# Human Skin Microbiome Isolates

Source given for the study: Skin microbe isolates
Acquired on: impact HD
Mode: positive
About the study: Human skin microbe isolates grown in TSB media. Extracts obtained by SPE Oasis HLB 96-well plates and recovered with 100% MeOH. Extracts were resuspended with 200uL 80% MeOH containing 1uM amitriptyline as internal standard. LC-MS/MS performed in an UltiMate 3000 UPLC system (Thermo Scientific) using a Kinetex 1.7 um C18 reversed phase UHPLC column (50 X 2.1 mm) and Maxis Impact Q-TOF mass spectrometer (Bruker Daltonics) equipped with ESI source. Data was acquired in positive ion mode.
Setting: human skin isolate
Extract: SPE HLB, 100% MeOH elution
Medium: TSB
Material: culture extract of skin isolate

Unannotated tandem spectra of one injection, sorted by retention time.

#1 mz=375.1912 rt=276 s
126.9958|2;
138.9962|2;
149.0732|2;
154.9935|6;
179.0317|9;
194.0564|2;
195.0641|5;
211.0612|22;
212.0646|4;
287.0971|5;
302.1227|7;
303.1248|2;
315.1320|2;
319.1255|11;
320.1302|2;
343.1635|69;
344.1659|18;
345.1634|4;
358.1873|100;
359.1912|30;
360.1865|6;
375.1908|97

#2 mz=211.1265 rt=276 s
70.0322|90;
72.0108|12;
86.0650|32;
92.9912|12;
96.0507|8;
97.0367|8;
98.0305|100;
112.0006|13;
114.0638|14;
121.0053|7;
125.0465|7;
126.0514|7;
127.0611|9;
138.1030|100;
153.0445|12;
154.0511|94;
155.1331|19;
165.1193|7;
183.1288|42;
185.0470|8;
194.0965|11;
211.1265|94

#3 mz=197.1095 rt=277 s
70.0318|67;
72.0481|14;
77.0070|5;
95.0199|23;
98.0315|39;
98.9441|9;
100.0459|5;
105.0170|4;
112.0001|6;
114.0259|4;
121.0019|32;
124.0855|51;
125.0844|5;
127.0579|5;
141.1118|16;
149.0840|5;
153.0430|17;
154.0511|100;
155.0562|7;
169.1126|34;
195.0924|5;
197.1094|29

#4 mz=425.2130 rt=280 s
98.9476|2;
112.9637|2;
129.0771|1;
130.9760|14;
131.9798|2;
148.9886|11;
166.9990|4;
167.0389|11;
185.0514|25;
186.0532|3;
195.0367|5;
213.0485|17;
214.0502|3;
248.1027|11;
249.1076|3;
266.1147|100;
267.1183|26;
268.1221|2;
280.1311|9;
281.1334|3;
294.1112|4;
393.9659|3

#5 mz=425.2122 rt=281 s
86.0673|6;
98.9464|9;
112.9645|10;
130.9757|61;
148.9885|48;
167.0000|16;
167.0376|10;
185.0530|24;
195.0363|6;
212.1250|5;
213.0473|28;
223.0333|5;
248.1034|10;
266.1146|100;
267.1183|21;
280.1336|22;
331.9448|8;
351.1760|5;
351.9522|4;
393.9579|8;
413.9723|10;
415.9679|5

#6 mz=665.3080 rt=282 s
70.0310|7;
95.0564|5;
97.0720|4;
110.0462|5;
120.0553|7;
127.0603|7;
129.0777|11;
136.0354|5;
143.0584|4;
148.9905|4;
155.0621|5;
255.2186|5;
263.1281|4;
265.2386|4;
324.1238|5;
337.2648|8;
339.2794|100;
340.2834|26;
341.2868|5;
369.1864|6;
663.3621|15;
663.4307|8

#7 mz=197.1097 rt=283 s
70.0315|45;
72.0476|17;
77.0071|5;
91.0228|7;
98.0306|74;
100.0457|10;
105.0058|8;
112.0022|7;
116.9595|5;
119.0238|5;
124.0860|55;
125.0458|7;
126.0547|4;
132.9331|6;
141.1169|12;
150.9431|7;
152.0848|5;
153.0414|18;
154.0506|100;
155.0539|6;
169.1120|41;
197.1094|48

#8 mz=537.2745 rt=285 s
70.0330|12;
120.0530|11;
127.0597|13;
129.0771|20;
136.0515|11;
155.0588|8;
169.1142|10;
181.0765|7;
217.1218|12;
226.1408|12;
263.1258|28;
264.1288|7;
265.1380|6;
326.1617|6;
371.1978|8;
443.1716|20;
461.1860|100;
462.1846|32;
463.1840|6;
479.1905|24;
480.1986|7;
535.3115|6

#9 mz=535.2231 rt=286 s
70.0315|11;
84.0500|7;
110.0430|6;
120.0561|15;
129.0764|13;
148.9875|6;
169.1134|5;
226.1410|6;
263.1244|10;
389.1725|5;
405.1522|19;
406.1581|7;
423.1675|17;
424.1694|6;
443.1714|11;
444.1753|6;
461.1837|100;
462.1854|39;
463.1801|9;
479.1944|28;
480.1985|13;
533.3802|9

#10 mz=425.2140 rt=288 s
70.0324|3;
82.9486|3;
98.9480|3;
112.9639|5;
120.0541|4;
129.0771|3;
130.9769|34;
136.0593|3;
148.9906|20;
167.0044|7;
211.1257|3;
223.0318|3;
245.9200|3;
315.1526|42;
316.1568|15;
331.9453|4;
333.1636|100;
334.1678|22;
351.1749|36;
351.9442|3;
352.1771|8;
393.9658|8

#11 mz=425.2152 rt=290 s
86.0664|4;
98.9479|4;
112.9644|8;
118.9770|3;
120.0544|4;
130.9761|73;
148.9890|32;
149.9939|4;
150.9838|3;
167.0008|17;
211.1264|5;
298.9756|4;
309.9410|5;
315.1507|52;
316.1533|14;
331.9380|4;
333.1646|100;
334.1654|26;
335.1698|10;
351.1751|67;
352.1808|11;
393.9675|6

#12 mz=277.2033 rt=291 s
67.0209|15;
77.0077|15;
79.0222|74;
81.0387|19;
91.0241|71;
93.0395|100;
94.0431|9;
95.0183|8;
95.0558|31;
105.0413|38;
107.0574|37;
117.0420|15;
119.0583|8;
121.0750|35;
130.9758|7;
133.0761|12;
135.0924|25;
147.0933|14;
149.1095|11;
161.1098|7;
179.0674|7;
205.0824|10

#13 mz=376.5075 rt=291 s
95.0569|1;
120.0543|1;
130.9775|7;
148.9887|4;
211.1240|2;
223.0322|6;
231.1043|1;
255.2177|100;
256.2217|13;
257.2209|2;
316.1501|1;
316.1742|1;
318.2286|1;
320.2466|17;
333.1598|3;
374.3173|8

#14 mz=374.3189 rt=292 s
81.0385|2;
110.0444|2;
112.9641|2;
116.0428|2;
120.0592|2;
129.0784|2;
130.9769|13;
148.9876|6;
167.0016|2;
205.0291|2;
223.0325|5;
255.2172|100;
256.2209|27;
257.2220|4;
315.1466|4;
333.1626|2;
358.1871|3;
374.3208|3

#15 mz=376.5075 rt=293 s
84.0505|1;
95.0568|1;
130.9760|7;
131.9812|1;
148.9903|4;
166.9573|2;
166.9988|1;
211.1239|1;
223.0336|4;
255.2176|100;
256.2205|15;
257.2177|3;
315.1507|2;
318.2289|1;
320.2467|7;
374.3181|8

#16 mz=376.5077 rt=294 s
100.9632|6;
130.9782|31;
148.9892|30;
166.9540|5;
166.9996|8;
169.0777|5;
169.1162|4;
211.1299|9;
223.0297|21;
255.2174|100;
256.2201|25;
318.2303|7;
320.2451|18;
374.3235|4

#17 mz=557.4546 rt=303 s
81.0385|10;
95.0552|8;
107.0578|9;
109.0750|7;
119.0588|10;
133.0763|11;
137.1085|10;
145.0778|16;
147.0938|9;
149.1095|10;
161.1107|8;
175.1263|10;
187.1288|11;
189.1449|9;
201.1465|14;
213.1452|8;
245.2102|10;
283.2531|15;
303.2207|8;
521.4303|13;
539.4401|11;
557.4545|100

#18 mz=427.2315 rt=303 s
129.0758|2;
130.9761|3;
142.9785|3;
148.9866|2;
317.1686|33;
318.1717|8;
325.2094|2;
333.1627|3;
335.1800|100;
336.1831|34;
337.1940|4;
339.1690|2;
351.1760|6;
353.1903|81;
354.1931|17;
355.1878|3;
355.2165|3

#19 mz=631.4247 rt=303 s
86.0282|2;
102.0251|2;
110.0432|2;
129.0778|6;
171.0560|3;
197.1122|3;
263.1227|5;
317.1674|36;
318.1710|6;
333.1623|6;
333.2171|2;
334.1588|2;
335.1788|99;
336.1838|28;
337.1831|5;
337.2253|8;
351.1743|2;
353.1918|100;
354.1954|19;
355.1967|7;
371.2001|4;
629.3336|2

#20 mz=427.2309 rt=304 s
148.9894|3;
167.0049|2;
177.0856|2;
297.2079|3;
317.1687|39;
318.1746|7;
319.1672|2;
333.1642|7;
335.1797|100;
336.1842|33;
337.1936|5;
339.1698|4;
351.1779|7;
353.1904|83;
354.1934|23;
355.2001|5

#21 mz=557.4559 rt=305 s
95.0565|7;
97.0715|6;
119.0580|11;
123.0901|7;
131.0594|8;
137.1082|6;
143.0621|5;
145.0764|7;
161.1093|10;
189.1458|5;
201.1452|9;
263.1236|5;
279.2191|5;
283.2510|100;
317.2395|8;
331.2535|5;
345.2769|5;
360.1839|5;
473.3546|5;
521.4324|8;
539.4479|7;
557.4545|67

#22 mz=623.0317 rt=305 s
125.9661|5;
269.9243|5;
287.9360|5;
289.9309|8;
290.9143|5;
329.9479|5;
331.9445|13;
333.9416|5;
351.9510|10;
353.9460|5;
393.9636|26;
395.9593|5;
413.9701|16;
415.9661|15;
455.9832|21;
457.9788|7;
475.9893|22;
477.9853|39;
540.0038|100;
541.0056|9;
558.0151|33;
623.0314|76

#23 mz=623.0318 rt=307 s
125.9663|4;
269.9241|4;
287.9349|4;
289.9318|8;
290.9154|5;
291.9266|4;
331.9441|13;
351.9512|9;
353.9471|5;
373.9569|4;
393.9641|23;
395.9600|4;
413.9707|17;
415.9667|13;
455.9826|21;
457.9774|6;
475.9893|23;
477.9853|38;
540.0037|100;
541.0061|8;
558.0145|32;
623.0316|78

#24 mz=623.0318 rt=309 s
125.9660|4;
269.9227|4;
287.9348|5;
289.9310|7;
291.9271|4;
329.9476|4;
331.9439|13;
333.9406|4;
351.9508|10;
353.9466|5;
393.9640|22;
413.9714|14;
415.9665|13;
455.9828|21;
457.9772|6;
475.9897|23;
477.9860|38;
478.9853|4;
540.0036|100;
541.0072|10;
558.0153|30;
623.0314|77

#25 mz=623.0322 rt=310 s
125.9660|5;
269.9236|4;
287.9343|5;
289.9313|8;
290.9164|5;
291.9263|5;
329.9473|4;
331.9442|14;
351.9509|9;
353.9474|4;
373.9555|4;
393.9636|25;
413.9704|17;
415.9670|15;
455.9821|21;
457.9785|7;
475.9897|24;
477.9856|42;
540.0042|100;
541.0069|10;
558.0148|34;
623.0322|82

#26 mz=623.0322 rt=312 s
269.9235|6;
287.9344|6;
289.9303|9;
290.9160|5;
329.9475|5;
331.9441|14;
333.9393|5;
351.9520|9;
353.9464|6;
373.9565|5;
393.9644|25;
395.9602|4;
413.9706|16;
415.9666|14;
455.9827|22;
457.9795|6;
475.9896|25;
477.9852|39;
540.0040|100;
541.0068|8;
558.0150|34;
623.0317|84

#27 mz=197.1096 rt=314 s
70.0315|46;
72.0475|17;
98.0308|42;
100.0473|20;
111.9977|6;
124.0859|30;
126.0520|8;
127.0639|6;
137.0854|4;
141.1148|10;
149.0849|5;
152.0803|7;
153.0425|18;
154.0509|100;
169.1114|27;
195.0918|5;
197.1093|41

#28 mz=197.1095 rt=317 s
70.0321|37;
71.0374|5;
72.0466|14;
98.0314|77;
98.9464|5;
100.0469|15;
113.0429|5;
124.0867|37;
141.1155|12;
153.0430|19;
154.0513|100;
155.0566|14;
169.1124|31;
195.0945|5;
197.1102|36

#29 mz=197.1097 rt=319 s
70.0319|65;
72.0470|18;
98.0305|66;
100.0481|7;
109.0486|7;
124.0863|50;
126.0159|5;
135.0667|6;
137.0459|4;
141.1157|18;
152.0850|9;
153.0430|24;
154.0516|100;
155.0561|6;
169.1125|32;
195.0936|12;
197.1095|39

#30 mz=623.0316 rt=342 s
287.9348|4;
289.9306|7;
290.9149|5;
329.9474|4;
331.9436|13;
333.9403|4;
351.9514|8;
353.9469|4;
373.9566|4;
391.9687|4;
393.9637|22;
413.9708|15;
415.9669|14;
455.9835|19;
457.9780|6;
475.9895|25;
477.9849|37;
478.9845|4;
540.0038|100;
541.0055|9;
558.0144|32;
623.0312|80

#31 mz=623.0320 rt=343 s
269.9245|5;
289.9319|8;
290.9155|5;
291.9272|5;
311.9366|5;
329.9468|5;
331.9431|14;
333.9384|4;
351.9505|11;
353.9464|5;
373.9557|5;
393.9645|26;
413.9698|16;
415.9666|16;
455.9825|21;
457.9780|7;
475.9900|25;
477.9852|37;
540.0034|100;
541.0060|10;
558.0150|30;
623.0315|76

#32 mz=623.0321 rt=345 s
269.9241|5;
287.9362|6;
289.9306|8;
290.9144|4;
291.9267|5;
331.9447|12;
333.9413|5;
351.9518|11;
353.9473|5;
373.9568|5;
393.9631|25;
413.9709|16;
415.9662|14;
455.9825|22;
457.9778|7;
475.9904|24;
477.9844|38;
478.9843|4;
540.0042|100;
541.0073|9;
558.0150|34;
623.0316|79

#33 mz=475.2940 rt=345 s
117.0449|3;
147.0975|4;
225.0274|3;
251.0322|100;
252.0361|11;
269.0448|3;
307.0983|96;
308.1047|17;
309.1049|3;
363.1632|64;
364.1655|18;
419.2296|5

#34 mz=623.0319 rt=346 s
125.9660|4;
269.9240|5;
289.9312|7;
290.9150|4;
291.9259|4;
331.9442|12;
333.9399|5;
351.9510|9;
353.9472|5;
373.9573|5;
393.9636|25;
395.9597|5;
413.9708|17;
415.9659|13;
455.9828|21;
457.9782|6;
475.9897|21;
477.9862|39;
540.0042|100;
541.0060|9;
558.0148|36;
623.0315|80

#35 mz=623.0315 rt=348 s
269.9237|5;
287.9345|5;
289.9304|6;
290.9144|4;
329.9476|5;
331.9444|13;
351.9510|10;
353.9466|5;
373.9558|5;
393.9635|24;
395.9595|6;
413.9708|14;
415.9659|15;
455.9832|18;
457.9785|8;
475.9892|22;
477.9858|39;
478.9821|5;
540.0035|100;
541.0048|9;
558.0145|36;
623.0312|81

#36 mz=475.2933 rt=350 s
148.1009|1;
174.9964|2;
251.0322|100;
252.0351|12;
253.0385|1;
269.0492|2;
307.0982|77;
308.1017|20;
309.1021|1;
325.1084|1;
363.1635|57;
364.1661|18;
365.1680|3;
381.1759|1;
419.2270|3;
420.2341|2

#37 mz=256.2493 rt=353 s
102.0625|17;
116.0798|6;
130.0961|4;
144.1136|4;
152.0543|4;
172.1487|6;
183.0355|5;
195.0942|8;
229.0520|5;
256.2497|100

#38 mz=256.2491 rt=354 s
88.0454|12;
102.0629|5;
116.0792|6;
130.0946|3;
200.1837|3;
211.0316|3;
256.2485|100

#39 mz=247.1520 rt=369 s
91.0236|4;
98.0299|12;
103.0233|6;
107.0325|5;
120.0542|20;
124.0611|100;
125.0673|4;
148.0629|19;
154.0506|23;
165.0916|11;
172.0908|8;
189.0923|6

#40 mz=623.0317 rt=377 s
125.9657|5;
269.9241|5;
287.9351|5;
289.9307|8;
290.9149|5;
329.9482|4;
331.9442|14;
351.9511|11;
353.9460|6;
373.9573|5;
393.9635|25;
413.9697|16;
415.9662|15;
455.9824|21;
457.9777|8;
475.9900|25;
477.9852|40;
478.9828|4;
540.0039|100;
541.0066|9;
558.0146|31;
623.0315|74

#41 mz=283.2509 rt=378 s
81.0389|37;
83.0534|100;
88.0444|96;
93.0391|98;
95.0559|61;
97.0345|85;
97.0719|36;
102.0632|99;
107.0590|97;
109.0725|43;
111.0527|49;
121.0736|99;
135.0928|38;
149.1084|61;
214.1983|46

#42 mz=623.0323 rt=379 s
125.9662|4;
269.9236|5;
287.9364|4;
289.9315|8;
290.9148|5;
331.9433|13;
351.9506|8;
353.9464|5;
373.9572|5;
393.9633|25;
395.9614|5;
413.9702|15;
415.9668|14;
455.9836|19;
457.9790|7;
475.9904|21;
477.9865|40;
478.9857|4;
540.0045|100;
541.0072|9;
558.0152|35;
623.0317|75

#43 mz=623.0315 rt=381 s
125.9658|5;
269.9236|4;
287.9360|5;
289.9304|8;
290.9160|4;
329.9480|4;
331.9446|14;
333.9400|5;
351.9503|9;
353.9442|4;
373.9572|5;
393.9639|24;
413.9708|16;
415.9666|15;
455.9834|21;
457.9782|6;
475.9897|24;
477.9859|39;
540.0039|100;
541.0067|9;
558.0153|32;
623.0320|76

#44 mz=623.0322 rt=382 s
269.9236|6;
287.9359|4;
289.9319|9;
290.9163|4;
311.9355|4;
331.9441|12;
333.9399|4;
351.9514|9;
353.9465|4;
373.9578|6;
393.9634|24;
395.9594|4;
413.9700|14;
415.9668|16;
455.9824|20;
457.9788|6;
475.9899|23;
477.9854|39;
540.0040|100;
541.0071|8;
558.0154|31;
623.0327|78

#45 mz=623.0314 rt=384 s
125.9655|4;
269.9220|5;
289.9308|8;
290.9154|4;
291.9259|4;
331.9446|13;
333.9410|4;
351.9512|8;
353.9466|5;
373.9562|4;
393.9636|24;
395.9593|4;
413.9710|15;
415.9667|14;
455.9833|21;
457.9787|6;
475.9902|24;
477.9847|37;
540.0040|100;
541.0073|10;
558.0154|31;
623.0322|78

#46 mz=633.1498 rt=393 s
169.0281|3;
223.0486|12;
224.0452|6;
225.0382|4;
281.0382|3;
284.9942|6;
285.9937|5;
286.9950|9;
299.0523|7;
300.0518|5;
301.0480|5;
302.0490|3;
343.0022|5;
355.0613|11;
356.0619|7;
357.0574|26;
358.0669|5;
359.0179|4;
361.0143|5;
373.0881|4;
431.0805|4;
633.1508|100

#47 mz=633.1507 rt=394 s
73.0137|4;
167.0319|3;
223.0474|9;
224.0485|4;
225.0271|10;
227.0253|4;
284.9971|7;
285.9948|8;
286.9939|10;
299.0503|13;
300.0507|5;
301.0489|12;
355.0579|13;
356.0625|9;
357.0602|20;
358.0572|6;
359.0210|5;
360.0198|6;
361.0158|6;
373.0918|3;
374.0775|3;
633.1492|100

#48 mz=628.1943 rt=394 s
73.0139|11;
149.0218|7;
167.0344|10;
223.0470|50;
224.0470|7;
225.0267|36;
266.9853|9;
281.0378|13;
284.9967|44;
285.9971|10;
299.0496|50;
300.0506|20;
341.0082|8;
355.0611|100;
356.0616|33;
357.0591|18;
359.0201|20;
360.0172|10;
361.0176|8;
371.0931|16;
429.0852|7;
625.0345|9

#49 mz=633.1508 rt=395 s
223.0446|13;
224.0482|5;
225.0250|10;
226.0289|5;
227.0236|10;
266.9915|4;
268.9830|4;
283.0362|5;
284.9971|14;
285.9981|6;
286.9940|17;
299.0494|11;
300.0500|10;
301.0508|15;
302.0488|7;
355.0607|14;
356.0596|22;
357.0605|42;
358.0621|7;
360.0216|5;
361.0163|13;
633.1514|100

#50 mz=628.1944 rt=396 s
167.0350|9;
223.0463|41;
224.0475|14;
225.0265|35;
266.9872|13;
281.0398|18;
284.9973|36;
285.9954|12;
299.0507|52;
300.0511|18;
301.0500|10;
341.0089|7;
355.0615|100;
356.0622|33;
357.0599|15;
359.0189|29;
360.0224|9;
371.0927|15;
372.0919|7;
373.0760|10;
429.0830|8;
625.0373|13

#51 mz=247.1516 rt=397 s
70.0330|3;
83.0298|5;
98.0323|6;
107.0306|12;
120.0546|30;
121.0587|5;
124.0609|100;
125.0606|8;
148.0629|24;
149.0640|3;
153.0411|3;
154.0521|19;
165.0931|8;
181.0765|3;
186.0633|3

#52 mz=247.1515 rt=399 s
70.0309|4;
83.0290|2;
98.0308|2;
103.0274|3;
107.0321|4;
120.0542|11;
124.0607|100;
125.0648|4;
148.0641|26;
154.0511|11;
165.0926|7

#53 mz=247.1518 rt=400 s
98.0321|5;
107.0324|10;
120.0544|24;
124.0610|100;
125.0476|2;
125.0622|3;
148.0640|22;
149.0637|5;
153.0422|2;
154.0515|9;
165.0915|8;
206.1224|3

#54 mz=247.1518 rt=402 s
70.0294|2;
83.0292|4;
107.0318|6;
120.0534|15;
124.0606|100;
125.0658|5;
148.0638|31;
154.0505|19;
165.0903|10

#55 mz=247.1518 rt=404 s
70.0304|3;
83.0303|3;
98.0297|9;
103.0254|4;
107.0344|3;
120.0550|14;
124.0608|100;
125.0635|7;
148.0636|26;
149.0623|2;
154.0500|14;
165.0925|5;
189.0935|5

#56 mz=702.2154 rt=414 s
167.0332|9;
223.0466|34;
225.0281|15;
266.9847|9;
281.0395|13;
284.9963|23;
285.9971|7;
297.0719|8;
299.0504|44;
300.0511|12;
301.0490|8;
341.0092|12;
355.0613|100;
356.0617|34;
357.0601|24;
359.0176|38;
360.0213|12;
361.0180|8;
371.0914|20;
372.0930|9;
429.0817|22;
430.0841|10

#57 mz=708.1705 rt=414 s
223.0481|5;
224.0466|7;
225.0409|6;
284.9969|3;
285.9958|3;
286.9997|6;
299.0518|7;
300.0511|7;
301.0497|11;
355.0612|11;
356.0608|12;
357.0613|19;
358.0602|12;
359.0204|4;
360.0219|5;
361.0153|11;
362.0197|7;
373.0900|3;
374.0875|4;
431.0771|4;
537.4885|3;
708.1710|100

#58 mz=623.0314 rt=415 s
269.9233|4;
287.9353|4;
289.9310|7;
290.9163|4;
291.9261|5;
329.9489|4;
331.9447|12;
333.9415|4;
351.9506|8;
353.9468|5;
373.9560|4;
393.9639|24;
413.9706|14;
415.9669|15;
455.9826|18;
457.9786|7;
475.9897|23;
477.9850|38;
540.0041|100;
541.0071|9;
558.0148|34;
623.0318|83

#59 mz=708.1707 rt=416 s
167.0338|4;
223.0483|9;
224.0474|5;
225.0446|4;
284.8034|4;
284.9993|5;
286.9940|5;
299.0467|5;
300.0483|8;
301.0469|8;
302.0477|5;
355.0673|6;
356.0642|9;
357.0598|15;
358.0587|8;
359.0164|6;
359.0574|4;
360.0256|7;
361.0186|8;
362.0158|4;
432.0834|4;
708.1734|100

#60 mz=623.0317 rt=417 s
125.9658|4;
269.9245|4;
289.9314|7;
290.9159|4;
291.9250|4;
329.9475|5;
331.9439|14;
351.9515|9;
353.9477|5;
373.9559|6;
393.9630|25;
395.9595|5;
413.9702|15;
415.9671|15;
455.9827|21;
457.9783|7;
475.9896|23;
477.9858|39;
540.0045|100;
541.0074|10;
558.0153|33;
623.0320|80
